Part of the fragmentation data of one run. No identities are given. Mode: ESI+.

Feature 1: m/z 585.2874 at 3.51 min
86.100 [2]
129.104 [3]
136.075 [2]
148.063 [2]
182.124 [1]
183.109 [2]
183.151 [2]
185.093 [2]
199.179 [2]
200.028 [2]
201.125 [2]
209.086 [2]
215.142 [2]
226.118 [2]
228.102 [2]
229.155 [3]
231.109 [1]
235.065 [2]
242.147 [2]
243.133 [2]
245.114 [2]
257.153 [2]
337.171 [2]
356.056 [2]
372.179 [2]
489.211 [2]
526.224 [2]
585.286 [100]

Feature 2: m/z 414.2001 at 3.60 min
86.098 [10]
101.073 [6]
108.042 [6]
110.071 [8]
110.099 [5]
120.080 [5]
124.072 [7]
132.074 [5]
138.090 [45]
139.091 [8]
140.071 [5]
159.081 [6]
168.068 [6]
171.112 [5]
195.082 [6]
200.059 [5]
201.072 [6]
211.114 [7]
215.071 [5]
227.112 [5]
229.151 [18]
255.109 [42]
256.123 [6]
260.092 [26]
272.133 [6]
273.121 [100]
274.120 [13]
277.115 [21]

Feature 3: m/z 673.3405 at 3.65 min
119.993 [3]
138.088 [3]
177.111 [3]
182.079 [5]
209.122 [4]
215.137 [12]
216.094 [4]
216.140 [5]
227.099 [3]
229.151 [7]
231.112 [5]
233.097 [3]
246.175 [3]
259.092 [4]
287.186 [3]
289.131 [3]
307.170 [4]
316.112 [4]
318.156 [3]
342.149 [3]
343.157 [5]
357.097 [4]
360.160 [6]
367.141 [5]
415.130 [4]
443.229 [3]
657.217 [4]
673.340 [100]

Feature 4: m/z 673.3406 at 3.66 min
99.090 [8]
131.048 [7]
180.069 [10]
187.105 [11]
188.089 [8]
190.069 [6]
201.084 [8]
201.118 [8]
203.128 [11]
207.111 [8]
215.139 [45]
231.112 [25]
242.147 [6]
245.084 [11]
254.109 [6]
261.075 [7]
261.131 [6]
301.183 [8]
323.164 [6]
327.130 [6]
349.190 [6]
358.160 [7]
360.154 [29]
454.119 [6]
558.277 [6]
612.211 [6]
671.350 [10]
673.340 [100]

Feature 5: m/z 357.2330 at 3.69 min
87.045 [8]
89.061 [55]
102.067 [5]
117.091 [3]
124.080 [6]
125.084 [2]
131.071 [4]
133.086 [100]
134.087 [5]
144.078 [2]
146.093 [4]
147.052 [3]
175.097 [4]
177.112 [53]
178.114 [5]
181.040 [2]
189.044 [3]
195.124 [4]
199.179 [11]
207.054 [5]
221.135 [13]
239.151 [5]
251.076 [6]
265.163 [3]
277.093 [7]
283.173 [6]
284.138 [3]
321.116 [5]

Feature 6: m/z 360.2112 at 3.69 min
89.061 [28]
99.044 [5]
110.069 [4]
124.083 [6]
131.071 [8]
133.086 [100]
134.088 [11]
136.080 [4]
155.074 [4]
161.065 [7]
177.110 [66]
178.119 [5]
184.040 [5]
199.178 [14]
207.054 [12]
217.130 [6]
218.106 [4]
221.137 [15]
222.140 [5]
233.073 [5]
251.078 [16]
277.093 [14]
283.176 [4]
287.143 [5]
303.120 [5]
305.151 [9]
332.164 [4]
347.164 [7]

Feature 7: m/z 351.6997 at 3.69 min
89.060 [77]
111.083 [9]
120.082 [21]
131.066 [15]
133.086 [100]
158.151 [10]
160.078 [8]
166.084 [10]
177.113 [42]
178.110 [31]
181.138 [18]
191.118 [20]
192.065 [8]
193.064 [8]
195.110 [8]
207.140 [8]
221.141 [13]
229.148 [9]
242.116 [9]
254.115 [10]
261.072 [9]
279.167 [12]
280.176 [9]
285.160 [12]
287.141 [10]
293.140 [8]
303.135 [13]
349.174 [14]

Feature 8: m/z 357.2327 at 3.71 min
89.060 [38]
90.064 [3]
96.045 [6]
120.081 [4]
124.084 [4]
133.085 [100]
134.088 [5]
152.068 [3]
162.058 [4]
175.096 [7]
177.112 [39]
178.112 [10]
180.068 [3]
195.125 [4]
196.094 [18]
197.107 [4]
198.073 [4]
199.178 [7]
221.135 [9]
233.065 [3]
239.147 [5]
251.079 [7]
277.090 [5]
283.173 [4]
287.149 [4]
321.076 [3]
339.094 [3]
355.151 [3]

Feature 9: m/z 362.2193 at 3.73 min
89.059 [27]
102.070 [9]
103.041 [8]
124.080 [9]
133.085 [100]
159.099 [11]
166.082 [7]
175.037 [10]
177.074 [11]
177.112 [19]
178.111 [9]
180.099 [19]
181.044 [7]
187.134 [7]
202.083 [8]
207.114 [8]
218.077 [8]
227.102 [8]
239.146 [11]
251.077 [8]
255.115 [8]
274.130 [7]
291.164 [7]
303.128 [7]
308.161 [8]
311.093 [8]
329.099 [9]
334.146 [7]

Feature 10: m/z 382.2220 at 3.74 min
87.044 [13]
89.061 [31]
90.063 [7]
111.041 [8]
120.079 [15]
133.084 [100]
134.089 [10]
135.089 [7]
155.080 [7]
176.109 [10]
177.111 [97]
178.116 [9]
191.068 [7]
199.098 [6]
207.055 [6]
221.135 [22]
222.141 [6]
233.147 [8]
239.149 [5]
243.120 [8]
251.079 [8]
277.096 [11]
283.174 [16]
287.144 [5]
321.119 [8]
339.197 [6]
359.170 [5]
375.192 [5]

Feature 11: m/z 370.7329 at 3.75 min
87.045 [9]
89.061 [68]
102.067 [4]
111.068 [6]
117.089 [4]
124.078 [8]
129.098 [4]
131.069 [12]
133.085 [100]
134.088 [6]
152.032 [4]
164.108 [6]
175.101 [4]
177.109 [36]
178.112 [8]
185.121 [4]
191.076 [3]
191.097 [3]
195.117 [4]
209.215 [3]
221.140 [5]
226.090 [7]
229.029 [7]
239.144 [4]
265.167 [4]
267.178 [5]
325.139 [3]
338.195 [3]

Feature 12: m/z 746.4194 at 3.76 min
89.056 [2]
135.092 [2]
173.083 [2]
177.112 [3]
179.115 [2]
184.133 [2]
215.134 [3]
227.180 [2]
230.117 [2]
317.106 [2]
331.188 [2]
517.227 [2]
725.299 [2]
726.457 [2]
742.458 [1]
743.371 [2]
746.420 [100]

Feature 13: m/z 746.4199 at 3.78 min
89.059 [7]
108.044 [6]
129.069 [7]
131.068 [6]
167.112 [6]
180.066 [6]
183.121 [7]
187.111 [7]
200.134 [6]
203.138 [6]
210.092 [6]
212.100 [6]
213.117 [6]
231.159 [6]
237.154 [6]
277.110 [6]
299.142 [7]
373.204 [7]
387.221 [8]
433.207 [6]
454.224 [6]
469.223 [6]
534.308 [6]
664.261 [6]
729.233 [6]
738.884 [7]
744.296 [7]
746.417 [100]

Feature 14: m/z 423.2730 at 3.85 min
89.061 [22]
117.093 [4]
120.083 [5]
124.082 [5]
133.087 [100]
134.087 [6]
135.095 [4]
155.100 [6]
175.094 [8]
177.112 [63]
178.113 [4]
180.103 [38]
181.110 [4]
195.127 [4]
208.093 [4]
219.112 [4]
221.136 [20]
239.147 [5]
263.145 [5]
283.175 [9]
296.077 [6]
301.149 [4]
303.169 [19]
309.044 [4]
347.172 [4]
353.222 [4]
388.088 [4]
406.103 [6]

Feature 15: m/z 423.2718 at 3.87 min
86.094 [4]
87.046 [7]
89.061 [35]
102.066 [5]
111.072 [4]
124.075 [13]
131.067 [4]
133.085 [56]
134.091 [5]
177.111 [40]
178.113 [5]
179.094 [4]
180.102 [100]
181.106 [9]
195.119 [6]
206.088 [3]
208.093 [6]
217.107 [4]
221.135 [9]
265.165 [3]
283.071 [3]
283.173 [4]
298.097 [5]
303.169 [42]
304.170 [5]
309.200 [6]
323.183 [4]
388.087 [4]

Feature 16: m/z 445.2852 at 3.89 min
87.046 [11]
89.060 [38]
101.061 [12]
120.082 [10]
124.081 [7]
133.086 [100]
166.083 [7]
175.093 [17]
177.110 [59]
180.103 [10]
185.161 [21]
195.123 [11]
202.123 [6]
213.163 [9]
214.160 [7]
219.119 [6]
221.137 [18]
222.145 [6]
231.170 [10]
239.146 [14]
277.104 [6]
283.174 [9]
299.137 [12]
317.117 [7]
317.152 [7]
320.194 [10]
321.204 [22]
322.206 [12]

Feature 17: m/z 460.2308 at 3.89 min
137.059 [17]
138.063 [2]
145.026 [4]
177.052 [15]
180.101 [2]
221.080 [100]
222.082 [14]
223.086 [2]
381.132 [2]

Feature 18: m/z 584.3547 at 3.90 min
89.060 [20]
120.084 [13]
133.086 [100]
155.070 [10]
157.086 [17]
177.110 [24]
180.101 [13]
195.124 [43]
199.094 [28]
201.116 [12]
219.115 [12]
221.080 [11]
221.135 [18]
229.123 [12]
231.119 [10]
239.149 [13]
243.120 [28]
245.125 [13]
259.129 [19]
287.150 [21]
305.179 [11]
327.205 [17]
331.171 [11]
332.180 [11]
349.180 [11]
481.265 [13]
551.315 [10]
582.265 [13]

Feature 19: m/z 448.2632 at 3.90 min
89.061 [13]
103.040 [7]
124.076 [8]
129.105 [9]
131.071 [7]
133.084 [100]
134.089 [19]
136.072 [7]
144.074 [11]
157.060 [7]
159.095 [8]
161.098 [11]
173.124 [10]
177.109 [89]
180.101 [15]
184.112 [7]
221.138 [19]
229.155 [9]
237.114 [9]
239.189 [8]
250.170 [9]
273.119 [7]
280.119 [8]
283.165 [10]
309.048 [9]
309.186 [10]
321.201 [10]
322.205 [10]

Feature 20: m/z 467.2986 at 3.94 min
80.057 [7]
87.046 [7]
89.061 [29]
117.093 [7]
120.079 [12]
132.102 [7]
133.085 [100]
156.075 [9]
175.095 [11]
177.110 [49]
180.099 [17]
181.106 [6]
185.163 [6]
197.168 [9]
207.116 [7]
217.115 [7]
221.142 [17]
229.151 [6]
246.130 [7]
263.134 [7]
265.137 [6]
283.174 [13]
292.076 [8]
327.118 [6]
344.144 [6]
346.151 [6]
421.134 [6]
447.211 [6]

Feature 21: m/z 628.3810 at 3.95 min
81.035 [11]
89.058 [13]
131.069 [9]
133.085 [100]
134.087 [7]
137.059 [13]
173.076 [11]
177.111 [65]
178.116 [9]
195.121 [16]
199.096 [8]
201.106 [7]
217.102 [13]
221.137 [14]
239.148 [13]
243.119 [16]
261.129 [11]
269.134 [8]
283.174 [7]
287.147 [22]
305.154 [14]
327.198 [10]
331.165 [9]
357.201 [7]
375.203 [9]
419.228 [7]
437.237 [9]
481.259 [7]

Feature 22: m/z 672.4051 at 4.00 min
89.057 [12]
116.073 [9]
133.086 [100]
153.057 [10]
155.070 [19]
159.097 [12]
166.085 [10]
177.111 [39]
179.111 [13]
199.089 [10]
201.119 [14]
229.153 [20]
245.129 [11]
261.133 [9]
283.171 [13]
287.142 [13]
331.166 [19]
371.229 [12]
375.207 [15]
393.220 [10]
419.242 [9]
445.262 [10]
458.269 [9]
507.286 [9]
543.303 [10]
655.373 [10]
670.211 [10]
670.309 [12]

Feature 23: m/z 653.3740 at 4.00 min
89.061 [24]
133.086 [100]
151.097 [8]
175.099 [16]
177.112 [63]
178.117 [7]
195.122 [13]
199.096 [13]
217.102 [8]
239.146 [20]
243.121 [15]
244.128 [14]
261.134 [11]
283.172 [26]
287.150 [23]
303.159 [8]
305.154 [7]
327.198 [14]
331.174 [17]
349.182 [11]
375.199 [7]
393.217 [10]
415.257 [8]
419.226 [10]
437.229 [16]
481.254 [14]
521.245 [7]
525.311 [9]

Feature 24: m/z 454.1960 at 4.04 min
164.075 [4]
166.085 [5]
197.108 [4]
229.156 [2]
255.112 [13]
256.123 [2]
257.090 [5]
266.101 [3]
283.106 [3]
284.117 [2]
293.091 [2]
311.101 [100]
312.108 [71]
313.114 [13]
329.111 [70]
330.117 [96]
331.122 [18]
332.126 [3]
436.189 [5]
454.192 [9]

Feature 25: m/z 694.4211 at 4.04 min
87.048 [9]
89.060 [8]
117.090 [9]
133.085 [100]
155.070 [10]
173.076 [8]
177.111 [71]
195.122 [8]
197.083 [9]
199.096 [10]
200.094 [14]
201.121 [11]
221.136 [28]
239.147 [19]
243.126 [9]
261.131 [10]
265.156 [8]
283.173 [17]
303.168 [21]
305.156 [9]
327.204 [20]
331.172 [25]
357.192 [9]
371.222 [15]
375.199 [11]
393.211 [8]
419.238 [8]
692.283 [10]

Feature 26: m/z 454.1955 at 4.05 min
136.076 [3]
164.071 [3]
166.084 [8]
167.091 [3]
180.099 [3]
197.105 [8]
198.106 [2]
225.098 [3]
252.087 [4]
255.111 [15]
256.121 [4]
257.096 [2]
266.102 [4]
283.104 [6]
284.112 [5]
285.119 [2]
294.102 [2]
311.101 [100]
312.108 [90]
313.111 [12]
314.122 [2]
329.112 [92]
330.119 [88]
331.124 [13]
332.123 [4]
436.184 [3]
454.197 [6]

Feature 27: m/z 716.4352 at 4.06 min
89.061 [22]
133.084 [100]
134.090 [12]
139.080 [9]
155.070 [9]
175.099 [8]
177.110 [59]
195.125 [9]
199.098 [8]
217.097 [11]
221.138 [23]
223.141 [8]
229.151 [10]
240.153 [9]
283.174 [21]
287.148 [21]
305.157 [11]
309.191 [10]
327.203 [11]
331.170 [11]
353.214 [11]
371.219 [9]
375.201 [11]
388.255 [11]
397.239 [9]
411.148 [8]
525.289 [9]
713.321 [7]

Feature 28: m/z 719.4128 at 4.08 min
89.059 [11]
133.085 [100]
155.068 [10]
175.091 [12]
177.110 [82]
178.112 [10]
195.119 [12]
219.114 [9]
221.141 [16]
229.128 [11]
239.145 [14]
243.119 [22]
263.146 [10]
283.173 [23]
287.150 [24]
300.201 [9]
303.162 [12]
305.156 [21]
309.184 [17]
327.194 [10]
331.169 [9]
375.195 [14]
419.210 [9]
420.229 [12]
437.243 [8]
569.307 [9]
662.255 [9]
716.223 [9]

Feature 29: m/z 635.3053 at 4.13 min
148.073 [3]
159.085 [2]
166.085 [8]
180.098 [7]
194.078 [3]
291.166 [3]
301.150 [5]
319.098 [2]
319.170 [4]
343.160 [100]
344.164 [27]
345.161 [3]
393.206 [2]
466.228 [5]
467.240 [4]
510.226 [3]
511.227 [5]
635.300 [16]

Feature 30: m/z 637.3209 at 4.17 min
166.083 [6]
172.086 [5]
180.102 [16]
201.125 [9]
253.082 [4]
258.133 [4]
279.120 [5]
319.158 [4]
343.165 [100]
344.169 [85]
345.179 [12]
349.191 [4]
354.133 [4]
359.158 [5]
365.151 [5]
398.179 [5]
438.142 [6]
454.203 [5]
455.209 [4]
466.248 [4]
469.240 [5]
470.271 [6]
497.205 [4]
511.234 [4]
512.236 [11]
513.236 [5]
635.292 [5]
637.328 [16]

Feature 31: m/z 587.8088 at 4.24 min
86.099 [7]
87.042 [10]
104.052 [8]
122.097 [6]
124.075 [6]
133.090 [9]
146.057 [12]
180.104 [14]
201.117 [15]
203.127 [7]
215.139 [100]
216.138 [9]
227.177 [9]
229.117 [10]
229.146 [6]
233.047 [7]
251.073 [9]
261.156 [6]
279.119 [6]
282.119 [7]
283.172 [7]
285.049 [11]
317.113 [23]
359.214 [8]
437.232 [7]
462.201 [7]
466.236 [9]
490.280 [8]

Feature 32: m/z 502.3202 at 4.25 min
110.062 [7]
115.075 [100]
116.074 [18]
129.105 [8]
133.082 [10]
136.077 [8]
151.074 [7]
153.014 [15]
156.074 [9]
159.105 [9]
166.084 [11]
180.099 [34]
188.152 [8]
193.150 [7]
202.063 [16]
202.079 [13]
203.064 [7]
214.128 [7]
221.076 [8]
269.117 [7]
294.117 [7]
303.167 [9]
305.104 [11]
350.125 [7]
366.106 [8]
402.211 [7]
410.135 [7]
467.075 [8]

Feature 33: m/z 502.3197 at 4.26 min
101.025 [3]
115.076 [100]
116.078 [12]
120.084 [4]
124.077 [4]
132.089 [4]
133.086 [7]
137.061 [3]
137.098 [4]
138.061 [3]
153.016 [11]
155.079 [3]
166.085 [3]
180.100 [16]
181.102 [4]
202.063 [16]
203.062 [3]
232.101 [4]
245.135 [3]
257.037 [3]
260.123 [4]
261.101 [3]
303.163 [5]
309.078 [3]
315.177 [3]
327.129 [3]
375.151 [4]
459.230 [3]

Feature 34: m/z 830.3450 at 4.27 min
108.082 [7]
120.082 [6]
123.080 [6]
125.070 [7]
180.103 [73]
181.100 [22]
215.078 [6]
233.169 [6]
237.048 [5]
268.164 [6]
275.139 [8]
277.113 [5]
289.092 [6]
303.166 [100]
304.171 [15]
325.146 [5]
335.166 [6]
343.164 [6]
403.093 [7]
444.213 [6]
509.240 [6]
527.198 [10]
528.168 [14]
529.189 [9]
595.337 [6]
626.234 [6]
668.199 [6]
752.472 [6]

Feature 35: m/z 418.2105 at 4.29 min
120.080 [5]
130.064 [2]
174.054 [2]
188.072 [3]
220.094 [2]
234.113 [3]
235.121 [13]
249.138 [11]
279.110 [3]
293.125 [2]
294.134 [100]
295.138 [19]

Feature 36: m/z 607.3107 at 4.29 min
89.064 [7]
120.080 [8]
129.096 [5]
180.103 [13]
214.118 [6]
237.180 [4]
245.109 [6]
271.097 [4]
278.108 [5]
285.121 [4]
299.138 [6]
301.155 [7]
303.167 [8]
319.152 [5]
341.142 [5]
358.152 [18]
359.156 [100]
360.165 [19]
421.232 [6]
427.215 [5]
464.213 [14]
465.220 [15]
466.224 [29]
467.233 [12]
468.237 [7]
482.223 [7]
483.233 [9]
485.236 [7]

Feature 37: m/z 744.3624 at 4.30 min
124.077 [2]
180.101 [77]
181.103 [12]
182.108 [2]
229.116 [2]
303.168 [100]
304.171 [14]
305.174 [6]
317.112 [13]
318.113 [5]
391.112 [2]
442.192 [11]
443.197 [4]
607.280 [5]

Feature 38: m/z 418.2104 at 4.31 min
120.080 [7]
121.086 [2]
174.053 [3]
221.104 [3]
234.111 [3]
235.120 [15]
249.138 [7]
250.142 [3]
279.110 [4]
294.134 [100]
295.138 [22]
296.141 [3]

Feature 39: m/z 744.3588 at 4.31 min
124.076 [3]
180.102 [84]
181.105 [7]
303.169 [100]
304.173 [20]
317.111 [20]
442.196 [9]
443.203 [3]

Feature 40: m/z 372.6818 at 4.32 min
110.090 [2]
124.074 [8]
127.076 [2]
130.068 [2]
133.067 [2]
138.091 [11]
152.064 [2]
163.075 [4]
169.102 [2]
175.144 [2]
178.124 [3]
180.100 [100]
181.105 [12]
187.119 [2]
197.124 [5]
283.230 [2]
285.082 [3]
299.100 [28]
300.109 [8]
301.103 [2]
301.148 [3]
303.098 [3]
303.172 [3]
305.109 [4]
317.110 [67]
318.115 [11]
356.127 [3]

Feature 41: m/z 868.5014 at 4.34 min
95.050 [5]
96.082 [5]
111.071 [5]
157.100 [5]
166.086 [8]
180.102 [5]
211.087 [6]
216.113 [5]
229.153 [8]
231.118 [4]
247.142 [7]
252.126 [4]
260.173 [4]
287.145 [6]
312.086 [5]
408.139 [5]
429.202 [5]
440.149 [5]
469.209 [5]
494.208 [6]
515.174 [5]
543.295 [4]
557.211 [5]
565.259 [4]
629.300 [5]
687.165 [5]
852.383 [6]
868.506 [100]

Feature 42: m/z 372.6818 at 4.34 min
84.046 [8]
124.075 [14]
130.067 [4]
136.041 [4]
138.091 [17]
141.127 [4]
153.043 [4]
174.118 [5]
180.032 [4]
180.100 [100]
188.062 [4]
193.158 [4]
221.085 [4]
224.092 [4]
233.082 [5]
240.088 [4]
243.101 [12]
254.198 [4]
257.084 [4]
261.074 [7]
276.197 [4]
299.101 [33]
300.136 [7]
301.152 [6]
303.167 [6]
317.112 [41]
318.118 [18]
319.128 [4]

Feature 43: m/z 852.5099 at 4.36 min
84.078 [2]
89.036 [2]
116.069 [2]
123.038 [2]
129.099 [2]
155.068 [2]
180.093 [2]
273.096 [2]
273.125 [2]
289.164 [2]
342.133 [2]
344.143 [2]
418.204 [3]
418.235 [2]
424.293 [2]
428.146 [3]
433.249 [2]
445.209 [2]
446.198 [2]
530.161 [2]
553.288 [2]
577.100 [2]
807.965 [2]
848.364 [3]
849.358 [2]
850.355 [2]
850.464 [3]
852.503 [100]

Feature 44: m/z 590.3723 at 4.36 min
89.059 [5]
102.060 [4]
115.075 [100]
115.114 [4]
116.078 [11]
123.047 [5]
129.103 [4]
133.087 [8]
134.088 [6]
170.062 [6]
173.125 [4]
177.103 [6]
180.103 [8]
201.090 [4]
247.159 [5]
274.107 [4]
275.094 [5]
297.126 [4]
303.171 [11]
304.099 [4]
343.164 [92]
344.165 [8]
345.193 [4]
397.164 [4]
438.191 [4]
466.232 [7]
467.215 [4]
590.366 [4]

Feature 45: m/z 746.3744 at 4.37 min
120.078 [2]
124.079 [2]
180.101 [100]
181.102 [14]
294.136 [2]
303.167 [91]
304.171 [18]
305.189 [6]
317.105 [6]
318.116 [3]
427.248 [2]
442.194 [8]
444.216 [6]

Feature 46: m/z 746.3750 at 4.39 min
124.076 [3]
138.087 [2]
180.101 [100]
181.104 [15]
303.169 [63]
304.174 [17]
305.180 [2]
317.112 [12]
318.113 [3]
430.326 [3]
442.200 [4]

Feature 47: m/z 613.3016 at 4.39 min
108.080 [3]
128.071 [3]
129.103 [3]
136.073 [5]
162.092 [3]
167.090 [6]
180.102 [3]
181.103 [4]
195.117 [4]
202.084 [3]
239.111 [4]
302.150 [4]
307.108 [4]
313.146 [8]
314.118 [3]
321.160 [6]
325.147 [16]
326.152 [6]
365.146 [100]
366.149 [22]
417.202 [4]
446.157 [4]
490.229 [15]
491.235 [5]
569.306 [4]
592.388 [3]
611.342 [3]
613.298 [50]

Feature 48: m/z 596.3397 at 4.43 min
343.163 [42]
344.169 [100]
345.172 [39]
346.174 [6]
468.245 [18]
469.250 [20]
470.255 [9]
593.326 [24]
594.331 [21]

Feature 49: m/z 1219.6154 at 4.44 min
442.099 [2]
521.219 [2]
570.243 [2]
591.317 [100]
592.318 [51]
593.331 [44]
594.336 [13]
595.334 [5]
629.267 [3]
1121.019 [3]

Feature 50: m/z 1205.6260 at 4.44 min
141.055 [5]
155.068 [7]
240.094 [4]
289.156 [4]
443.197 [4]
476.267 [3]
535.120 [4]
547.309 [4]
591.315 [46]
592.315 [12]
593.332 [21]
594.335 [6]
595.346 [5]
613.298 [100]
614.300 [34]
615.307 [39]
616.330 [13]
921.972 [3]
1017.472 [3]

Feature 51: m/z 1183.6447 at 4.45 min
591.318 [100]
592.323 [38]
593.332 [33]
594.335 [10]
595.345 [6]

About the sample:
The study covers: Homo sapiens, Bacteria
Acquired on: Orbitrap Fusion
Study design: Fecal samples from patients with ulcerative colitis of varying endoscopic severity were profiled by metabolomics and TMT metaproteomics. The design compares severity groups (UC 1 to 5) based on clinical endoscopic scores.
Preparation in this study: Fecal samples; TMT MS3 quantitative proteomics on Orbitrap Fusion; metabolomics by LC-MS/MS on Bruker Maxis qTOF.
Project: UC Severity Multiomics MSV000082094
Accession: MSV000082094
